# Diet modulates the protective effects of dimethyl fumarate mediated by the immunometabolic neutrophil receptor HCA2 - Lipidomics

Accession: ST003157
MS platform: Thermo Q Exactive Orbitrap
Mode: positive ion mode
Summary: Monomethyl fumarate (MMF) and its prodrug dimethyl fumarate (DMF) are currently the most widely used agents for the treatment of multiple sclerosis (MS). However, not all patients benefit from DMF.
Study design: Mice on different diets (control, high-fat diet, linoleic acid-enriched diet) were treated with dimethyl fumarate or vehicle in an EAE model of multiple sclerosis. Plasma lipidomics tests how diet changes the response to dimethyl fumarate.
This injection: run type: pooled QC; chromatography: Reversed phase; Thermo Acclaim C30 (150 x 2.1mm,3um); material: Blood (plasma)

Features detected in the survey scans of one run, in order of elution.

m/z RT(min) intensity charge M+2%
1628.198 10.37 4.2e6 - -
1602.178 10.37 4.1e6 1 69
1237.377 10.37 2.4e6 - -
810.522 10.37 1.4e6 - -
883.603 10.37 9.6e5 - -
629.550 10.42 8.4e6 - -
924.571 10.42 7.9e6 1 -
653.551 10.42 3.9e6 - -
906.605 10.42 3.5e6 - -
1223.363 10.42 2.2e6 2 -
1615.153 10.42 1.9e6 - -
1237.882 10.42 1.4e6 - -
1624.158 10.42 1.3e6 1 -
1649.160 10.42 1.1e6 1 85
889.575 10.42 1.0e6 - -
1454.873 10.48 3.2e6 - -
833.653 10.48 2.8e6 - -
824.538 10.48 2.5e6 - -
1540.129 10.48 2.1e6 - -
1225.377 10.48 2.0e6 - -
1684.149 10.48 1.8e6 - -
1236.371 10.48 1.7e6 - -
1604.658 10.48 1.6e6 - -
1212.873 10.48 1.0e6 - -
792.589 10.54 7.7e6 1 -
843.584 10.54 6.9e6 1 22
850.553 10.54 6.2e6 1 -
1567.145 10.54 5.6e6 - -
1579.652 10.54 4.3e6 - -
1566.142 10.54 3.5e6 - -
1199.362 10.54 3.1e6 2 -
1428.856 10.54 2.6e6 - -
1528.166 10.54 2.6e6 - -
826.556 10.54 2.5e6 - -
1567.654 10.54 2.2e6 - -
1586.134 10.60 8.1e6 - -
2339.730 10.60 4.4e6 1 60
1588.141 10.60 4.0e6 - -
798.544 10.60 3.5e6 - -
1959.440 10.60 3.5e6 1 -
